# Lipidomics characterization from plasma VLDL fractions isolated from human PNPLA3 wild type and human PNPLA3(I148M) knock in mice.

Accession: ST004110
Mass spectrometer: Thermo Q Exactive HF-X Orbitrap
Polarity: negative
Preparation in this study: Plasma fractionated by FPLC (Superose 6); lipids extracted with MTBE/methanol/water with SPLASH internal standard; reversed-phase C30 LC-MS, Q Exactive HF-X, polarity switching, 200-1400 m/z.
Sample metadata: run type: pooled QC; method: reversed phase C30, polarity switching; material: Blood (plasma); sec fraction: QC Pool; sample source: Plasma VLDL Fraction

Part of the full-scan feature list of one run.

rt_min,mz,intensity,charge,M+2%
24.62,504.8768,1.2e5,-,-
24.62,1228.0549,1.1e5,-,-
24.62,693.6575,1.1e5,-,-
24.63,916.9526,2.5e5,-,-
24.63,329.1586,1.9e5,-,-
24.63,903.9125,1.7e5,-,-
24.63,622.6236,1.5e5,-,-
24.63,1211.1010,1.3e5,-,-
24.63,262.1238,1.1e5,-,-
24.65,384.0841,1.2e5,-,-
24.65,367.9072,1.2e5,-,-
24.66,501.4416,3.0e5,-,-
24.66,664.6708,1.9e5,-,-
24.66,249.2137,1.8e5,-,-
24.66,715.6153,1.6e5,-,-
24.66,734.7494,1.3e5,-,-
24.66,1001.0481,1.2e5,-,-
24.66,541.4619,1.2e5,-,-
24.67,678.6854,1.9e5,-,-
24.67,553.5230,1.9e5,-,-
24.67,976.9719,1.6e5,-,-
24.67,1210.0988,1.5e5,-,-
24.67,284.9430,1.5e5,-,-
24.67,278.1110,1.4e5,-,-
24.69,736.7286,1.9e5,-,-
24.69,757.6480,1.9e5,-,-
24.69,314.1091,1.5e5,-,-
24.69,556.8710,1.2e5,-,-
24.69,987.0310,1.2e5,-,-
24.70,358.0873,1.3e5,-,-
24.72,521.9149,2.1e5,-,-
24.72,571.5195,2.0e5,-,-
24.72,492.8565,2.0e5,-,-
24.72,599.5509,1.8e5,-,-
24.72,860.8909,1.6e5,-,-
24.72,905.8916,1.5e5,-,-
24.72,829.8758,1.3e5,-,-
24.72,204.9701,1.2e5,-,-
24.73,249.0092,2.6e5,-,-
24.73,832.8589,1.5e5,-,-
24.73,720.7339,1.4e5,-,-
24.73,1071.9460,1.4e5,-,-
24.73,430.9741,1.3e5,-,-
24.73,843.8927,1.3e5,-,-
24.73,345.2637,1.1e5,-,-
24.75,580.5766,1.9e5,-,-
24.75,1028.0746,1.6e5,-,-
24.75,963.9699,1.5e5,-,-
24.75,466.9445,1.4e5,-,-
24.75,706.7187,1.2e5,-,-
24.75,486.9523,1.2e5,-,-
24.75,530.4717,1.1e5,-,-
24.76,414.1251,1.9e5,-,-
24.76,548.8831,1.4e5,-,-
24.76,504.8780,1.3e5,-,-
24.76,375.1642,1.2e5,-,-
24.78,472.4078,2.4e5,-,-
24.78,236.9299,1.5e5,-,-
24.78,384.9490,1.3e5,-,-
24.78,285.9675,1.2e5,-,-
24.78,483.4254,1.1e5,-,-
24.79,986.0287,2.0e5,-,-
24.79,1210.1003,1.4e5,-,-
24.79,773.8138,1.2e5,-,-
24.80,581.5550,1.7e5,-,-
24.80,427.1568,1.6e5,-,-
24.80,931.9443,1.3e5,-,-
24.80,257.1254,1.3e5,-,-
24.80,399.9601,1.3e5,-,-
24.80,462.3234,1.2e5,-,-
24.80,365.1352,1.1e5,-,-
24.80,269.1401,1.1e5,-,-
24.82,1011.8729,2.0e5,-,-
24.82,584.8411,1.8e5,-,-
24.82,469.4268,1.7e5,-,-
24.82,444.9738,1.6e5,-,-
24.82,253.0893,1.4e5,-,-
24.82,1172.9953,1.4e5,-,-
24.82,614.5669,1.2e5,-,-
24.82,739.7099,1.0e5,-,-
24.82,212.9106,9.3e4,-,-
24.83,848.8535,1.2e5,-,-
24.83,412.3886,1.2e5,-,-
24.83,485.1625,1.1e5,-,-
24.83,229.1441,8.7e4,-,-
24.85,959.0004,2.2e5,-,-
24.85,594.5921,2.0e5,-,-
24.85,456.8979,1.7e5,-,-
24.85,543.4878,1.5e5,-,-
24.85,282.0984,1.5e5,-,-
24.85,907.9035,1.1e5,-,-
24.86,727.6493,1.6e5,-,-
24.86,494.8528,1.5e5,-,-
24.86,249.1183,1.4e5,-,-
24.86,301.5257,1.2e5,-,-
24.86,456.4146,1.1e5,-,-
24.86,590.8336,9.5e4,-,-
24.88,229.0375,1.8e5,-,-
24.88,1000.0437,1.6e5,-,-
24.88,764.7607,1.5e5,-,-
